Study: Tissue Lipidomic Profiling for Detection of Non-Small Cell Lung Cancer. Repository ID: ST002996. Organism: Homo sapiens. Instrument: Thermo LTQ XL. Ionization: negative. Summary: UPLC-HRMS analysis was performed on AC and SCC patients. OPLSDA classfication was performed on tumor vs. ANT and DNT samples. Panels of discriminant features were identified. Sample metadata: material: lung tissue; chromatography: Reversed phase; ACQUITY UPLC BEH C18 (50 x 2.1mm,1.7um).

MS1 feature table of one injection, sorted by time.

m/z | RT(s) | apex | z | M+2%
551.467 | 181 | 4.8e4 | - | -
527.410 | 181 | 4.8e4 | - | -
169.050 | 181 | 4.6e4 | - | -
326.187 | 181 | 4.6e4 | - | -
199.061 | 181 | 4.3e4 | - | -
273.098 | 181 | 4.2e4 | - | -
118.039 | 181 | 3.9e4 | - | -
273.134 | 181 | 3.8e4 | - | -
154.061 | 182 | 4.8e5 | - | -
379.321 | 182 | 4.2e5 | 1 | -
593.478 | 182 | 3.9e5 | 1 | -
132.029 | 182 | 3.8e5 | - | -
441.337 | 182 | 3.2e5 | 1 | -
501.394 | 182 | 2.5e5 | 1 | -
573.451 | 182 | 2.5e5 | 1 | -
475.378 | 182 | 2.4e5 | 1 | -
805.522 | 182 | 1.7e5 | 1 | -
339.199 | 182 | 1.6e5 | - | -
451.379 | 182 | 1.6e5 | - | -
521.420 | 182 | 1.6e5 | 1 | -
595.385 | 182 | 1.5e5 | - | -
429.373 | 182 | 1.2e5 | - | -
511.304 | 182 | 1.2e5 | - | -
519.404 | 182 | 1.0e5 | - | -
311.201 | 182 | 1.0e5 | - | -
567.462 | 182 | 9.9e4 | - | -
591.462 | 182 | 9.9e4 | - | -
145.060 | 182 | 9.0e4 | - | -
299.258 | 182 | 8.8e4 | - | -
245.102 | 182 | 7.8e4 | - | -
115.002 | 182 | 7.6e4 | - | -
761.496 | 182 | 7.6e4 | 1 | -
288.935 | 182 | 6.9e4 | - | -
171.833 | 182 | 6.3e4 | - | -
167.020 | 182 | 5.8e4 | - | -
175.025 | 182 | 5.7e4 | - | -
439.378 | 182 | 5.7e4 | - | -
194.019 | 182 | 5.7e4 | - | -
467.373 | 182 | 5.5e4 | - | -
201.112 | 182 | 5.3e4 | - | -
172.050 | 182 | 5.2e4 | - | -
539.430 | 182 | 4.9e4 | - | -
321.210 | 182 | 4.7e4 | - | -
288.072 | 182 | 4.6e4 | - | -
822.527 | 182 | 4.4e4 | - | -
141.001 | 182 | 4.3e4 | - | -
146.960 | 182 | 4.2e4 | - | -
383.316 | 183 | 4.6e5 | 1 | -
121.003 | 183 | 4.5e5 | - | -
383.189 | 183 | 4.4e5 | 1 | -
575.467 | 183 | 2.9e5 | 1 | -
242.175 | 183 | 2.4e5 | - | -
195.050 | 183 | 2.2e5 | - | -
309.279 | 183 | 2.1e5 | - | -
577.483 | 183 | 1.5e5 | 1 | -
116.927 | 183 | 1.4e5 | - | -
650.439 | 183 | 1.1e5 | - | -
779.506 | 183 | 9.8e4 | - | -
129.018 | 183 | 9.7e4 | - | -
433.344 | 183 | 8.8e4 | - | -
221.154 | 183 | 8.4e4 | - | -
549.452 | 183 | 8.3e4 | - | -
491.319 | 183 | 8.3e4 | - | -
493.388 | 183 | 7.6e4 | - | -
252.073 | 183 | 7.0e4 | - | -
137.034 | 183 | 6.5e4 | - | -
515.410 | 183 | 6.5e4 | - | -
837.527 | 183 | 5.9e4 | - | -
179.055 | 183 | 5.7e4 | - | -
411.347 | 183 | 5.6e4 | - | -
310.930 | 183 | 5.5e4 | - | -
397.225 | 183 | 5.5e4 | - | -
167.008 | 183 | 5.3e4 | - | -
162.892 | 183 | 5.2e4 | - | -
157.014 | 183 | 5.1e4 | - | -
537.415 | 183 | 5.0e4 | - | -
397.368 | 183 | 4.9e4 | - | -
617.475 | 183 | 4.7e4 | - | -
378.918 | 183 | 4.6e4 | - | -
256.058 | 183 | 4.5e4 | - | -
187.060 | 183 | 4.5e4 | - | -
179.045 | 183 | 4.3e4 | - | -
171.030 | 183 | 4.2e4 | - | -
162.029 | 183 | 4.0e4 | - | -
215.091 | 183 | 4.0e4 | - | -
244.082 | 183 | 3.8e4 | - | -
227.128 | 183 | 3.7e4 | - | -
146.044 | 185 | 5.2e5 | - | -
479.319 | 185 | 5.1e5 | 1 | 17
135.030 | 185 | 4.9e5 | - | -
461.143 | 185 | 4.9e5 | 1 | 36
181.070 | 185 | 3.8e5 | - | -
459.143 | 185 | 3.4e5 | - | -
458.144 | 185 | 3.2e5 | - | -
624.424 | 185 | 2.7e5 | 1 | -
455.145 | 185 | 2.6e5 | 1 | 59
766.473 | 185 | 2.3e5 | 1 | 21
217.047 | 185 | 2.3e5 | - | -
460.144 | 185 | 1.9e5 | - | -
325.184 | 185 | 1.9e5 | - | -
425.363 | 185 | 1.7e5 | - | -
311.168 | 185 | 1.6e5 | - | -
309.174 | 185 | 1.6e5 | - | -
135.969 | 185 | 1.4e5 | - | -
666.453 | 185 | 1.2e5 | - | -
798.527 | 185 | 1.1e5 | 1 | -
715.454 | 185 | 9.3e4 | 1 | -
173.044 | 185 | 8.9e4 | - | -
500.277 | 185 | 8.5e4 | - | -
308.098 | 185 | 8.3e4 | - | -
176.961 | 185 | 8.1e4 | - | -
139.997 | 185 | 8.1e4 | - | -
231.087 | 185 | 8.0e4 | - | -
653.300 | 185 | 7.8e4 | - | -
579.383 | 185 | 7.5e4 | - | -
506.360 | 185 | 7.3e4 | - | -
171.065 | 185 | 7.1e4 | - | -
353.200 | 185 | 7.0e4 | - | -
835.512 | 185 | 6.8e4 | - | -
313.238 | 185 | 6.3e4 | - | -
259.118 | 185 | 6.1e4 | - | -
223.010 | 185 | 5.9e4 | - | -
355.321 | 185 | 5.7e4 | - | -
840.539 | 185 | 5.4e4 | - | -
163.025 | 185 | 5.3e4 | - | -
523.435 | 185 | 4.9e4 | - | -
574.322 | 185 | 4.9e4 | - | -
306.082 | 185 | 4.9e4 | - | -
117.018 | 185 | 4.7e4 | - | -
532.372 | 185 | 4.6e4 | - | -
150.001 | 185 | 4.5e4 | - | -
402.162 | 185 | 3.5e4 | - | -
136.998 | 186 | 3.5e5 | - | -
834.549 | 186 | 2.6e5 | - | -
522.321 | 186 | 2.5e5 | 1 | -
503.410 | 186 | 2.1e5 | 1 | -
236.104 | 186 | 1.8e5 | - | -
789.471 | 186 | 1.7e5 | 1 | -
298.069 | 186 | 9.6e4 | - | -
196.010 | 186 | 8.7e4 | - | -
219.044 | 186 | 8.4e4 | - | -
596.389 | 186 | 6.9e4 | - | -
337.205 | 186 | 6.8e4 | - | -
473.306 | 186 | 6.3e4 | - | -
297.152 | 186 | 6.2e4 | - | -
168.004 | 186 | 6.1e4 | - | -
157.050 | 186 | 5.9e4 | - | -
112.998 | 186 | 5.7e4 | - | -
297.243 | 186 | 5.6e4 | - | -
147.028 | 186 | 5.6e4 | - | -
451.324 | 186 | 5.4e4 | - | -
154.013 | 186 | 5.4e4 | - | -
179.020 | 186 | 5.3e4 | - | -
827.508 | 186 | 5.2e4 | - | -
817.540 | 186 | 5.1e4 | - | -
579.498 | 186 | 4.7e4 | - | -
153.029 | 186 | 4.3e4 | - | -
160.050 | 186 | 4.3e4 | - | -
497.298 | 187 | 2.1e5 | 1 | -
204.956 | 187 | 1.2e5 | - | -
754.501 | 187 | 1.2e5 | 1 | -
637.408 | 187 | 1.1e5 | 1 | -
529.425 | 187 | 6.7e4 | - | -
468.135 | 187 | 5.5e4 | - | -
529.368 | 187 | 3.6e4 | - | -
215.032 | 188 | 8.6e4 | - | -
377.085 | 188 | 6.5e4 | - | -
202.035 | 188 | 4.1e4 | - | -
444.360 | 189 | 1.4e5 | 1 | -
116.919 | 189 | 8.2e4 | - | -
269.211 | 189 | 4.6e4 | - | -
117.054 | 189 | 3.0e4 | - | -
118.991 | 190 | 5.2e4 | - | -
240.870 | 190 | 4.0e4 | - | -
136.998 | 192 | 3.4e5 | - | -
174.828 | 192 | 2.1e5 | - | -
496.304 | 192 | 2.0e5 | - | -
573.319 | 192 | 1.1e5 | - | -
152.009 | 192 | 1.0e5 | - | -
677.433 | 192 | 6.7e4 | - | -
162.981 | 192 | 6.6e4 | - | -
746.496 | 192 | 5.3e4 | - | -
112.002 | 192 | 4.2e4 | - | -
183.003 | 192 | 4.1e4 | - | -
531.345 | 192 | 3.1e4 | - | -
115.919 | 193 | 4.4e5 | - | -
593.405 | 193 | 2.9e5 | 1 | -
562.387 | 193 | 1.8e5 | 1 | -
842.552 | 193 | 7.9e4 | - | -
134.046 | 193 | 6.5e4 | - | -
858.549 | 193 | 6.3e4 | 1 | -
473.281 | 193 | 5.8e4 | - | -
264.063 | 193 | 4.6e4 | - | -
663.423 | 193 | 4.4e4 | - | -
213.988 | 193 | 3.8e4 | - | -
143.035 | 193 | 3.5e4 | - | -
425.080 | 193 | 2.9e4 | - | -
154.024 | 193 | 2.8e4 | - | -
158.974 | 194 | 5.6e5 | - | -
590.445 | 194 | 2.2e5 | - | -
